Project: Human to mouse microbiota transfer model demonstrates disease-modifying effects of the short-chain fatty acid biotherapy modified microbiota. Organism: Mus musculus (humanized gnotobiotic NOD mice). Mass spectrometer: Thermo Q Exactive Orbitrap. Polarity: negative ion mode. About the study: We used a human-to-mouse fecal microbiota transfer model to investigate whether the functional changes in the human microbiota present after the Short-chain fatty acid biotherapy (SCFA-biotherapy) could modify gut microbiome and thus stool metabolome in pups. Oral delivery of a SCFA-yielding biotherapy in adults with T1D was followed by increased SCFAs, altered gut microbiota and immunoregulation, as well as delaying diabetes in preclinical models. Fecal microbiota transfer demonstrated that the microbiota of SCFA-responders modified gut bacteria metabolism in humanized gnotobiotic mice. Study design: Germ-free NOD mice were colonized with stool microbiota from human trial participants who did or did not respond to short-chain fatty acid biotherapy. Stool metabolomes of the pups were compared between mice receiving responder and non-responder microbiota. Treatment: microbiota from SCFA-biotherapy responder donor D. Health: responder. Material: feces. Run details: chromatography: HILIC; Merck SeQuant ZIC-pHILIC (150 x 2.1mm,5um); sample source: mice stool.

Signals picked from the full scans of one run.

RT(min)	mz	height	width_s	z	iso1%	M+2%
10.34	215.067	3.9e5	37	-	-	-
10.34	384.114	3.2e5	10	-	-	-
10.34	375.086	2.8e5	8	-	-	-
10.36	134.049	8.8e5	26	-	-	-
10.36	213.008	6.8e5	17	-	-	-
10.36	246.088	6.1e5	17	-	-	-
10.36	307.130	5.3e5	15	-	-	-
10.36	211.999	3.6e5	6	-	-	-
10.36	210.088	3.3e5	6	-	-	-
10.36	87.008	3.1e5	9	-	-	-
10.36	100.040	3.1e5	27	-	-	-
10.36	431.082	3.0e5	14	-	-	-
10.36	85.029	2.6e5	5	-	-	-
10.37	272.077	2.1e6	78	-	-	-
10.37	317.136	1.8e6	59	1	16	-
10.37	363.141	9.5e5	35	-	-	-
10.37	170.046	4.6e5	65	-	-	-
10.37	232.127	4.0e5	8	-	-	-
10.37	338.135	3.1e5	6	-	-	-
10.37	201.077	3.0e5	17	-	-	-
10.37	433.113	2.9e5	23	-	-	-
10.39	181.037	1.7e6	15	-	-	-
10.39	202.087	1.4e6	22	-	-	-
10.39	284.044	9.4e5	22	-	-	-
10.39	192.043	8.7e5	20	-	-	-
10.39	364.126	4.6e5	24	-	-	-
10.39	261.044	3.8e5	12	-	-	-
10.39	253.131	3.6e5	14	-	-	-
10.39	252.087	3.1e5	9	-	-	-
10.39	143.071	3.1e5	6	-	-	-
10.39	115.058	2.9e5	11	-	-	-
10.39	296.114	2.8e5	10	-	-	-
10.40	428.086	1.3e6	24	-	-	-
10.40	246.989	7.6e5	24	-	-	-
10.40	224.984	7.6e5	16	-	-	-
10.40	205.080	5.6e5	20	-	-	-
10.40	500.195	3.4e5	8	-	-	-
10.40	314.087	2.9e5	17	-	-	-
10.40	308.125	2.8e5	8	-	-	-
10.40	225.124	2.6e5	10	-	-	-
10.40	122.072	2.6e5	16	-	-	-
10.42	230.114	9.2e5	57	-	-	-
10.42	230.067	8.4e5	33	-	-	-
10.42	204.051	6.1e5	29	-	-	-
10.42	320.077	5.3e5	19	-	-	-
10.42	424.140	3.9e5	25	-	-	-
10.42	289.165	3.8e5	16	-	-	-
10.42	273.109	3.4e5	14	-	-	-
10.42	373.172	3.0e5	13	-	-	-
10.42	187.035	2.7e5	10	-	-	-
10.43	297.109	1.2e6	23	-	-	-
10.43	277.039	8.5e5	15	-	-	-
10.43	311.124	5.7e5	35	-	-	-
10.43	393.150	5.3e5	16	-	-	-
10.43	230.103	4.9e5	27	-	-	-
10.43	157.062	4.7e5	42	-	-	-
10.43	260.086	4.5e5	15	-	-	-
10.43	151.061	3.4e5	8	-	-	-
10.43	234.098	3.1e5	25	-	-	-
10.43	168.066	2.9e5	12	-	-	-
10.43	263.089	2.8e5	11	-	-	-
10.43	414.138	2.6e5	25	-	-	-
10.45	232.114	4.9e5	10	-	-	-
10.45	129.038	4.4e5	26	-	-	-
10.45	265.093	4.3e5	12	-	-	-
10.45	677.342	3.5e5	18	-	-	-
10.45	156.943	3.2e5	10	-	-	-
10.45	399.151	3.2e5	26	-	-	-
10.45	201.996	2.6e5	6	-	-	-
10.46	270.098	2.7e6	24	1	14	-
10.46	385.092	2.1e6	20	1	30	-
10.46	205.035	1.3e6	17	-	-	-
10.46	237.098	4.9e5	29	-	-	-
10.46	211.072	4.0e5	18	-	-	-
10.46	140.978	3.2e5	37	-	-	-
10.46	484.287	3.1e5	6	-	-	-
10.48	243.017	1.7e6	65	-	-	-
10.48	201.040	1.3e6	32	-	-	-
10.48	192.088	9.7e5	11	-	-	-
10.48	288.081	5.0e5	32	-	-	-
10.48	186.041	4.2e5	25	-	-	-
10.48	330.118	3.3e5	7	-	-	-
10.48	306.097	3.1e5	31	-	-	-
10.48	380.093	2.8e5	13	-	-	-
10.48	420.187	2.7e5	8	-	-	-
10.49	283.094	1.4e6	20	-	-	-
10.49	316.151	1.0e6	16	-	-	-
10.49	193.050	1.0e6	20	-	-	-
10.49	142.051	7.3e5	43	-	-	-
10.49	191.013	6.4e5	15	-	-	-
10.49	287.103	5.9e5	21	-	-	-
10.49	368.146	4.8e5	17	-	-	-
10.49	415.110	4.0e5	12	-	-	-
10.49	299.075	3.4e5	10	-	-	-
10.49	283.118	3.4e5	48	-	-	-
10.51	455.177	6.9e5	16	-	-	-
10.51	307.049	5.6e5	16	-	-	-
10.51	465.234	5.5e5	11	-	-	-
10.51	367.114	4.4e5	13	-	-	-
10.51	351.156	4.0e5	16	-	-	-
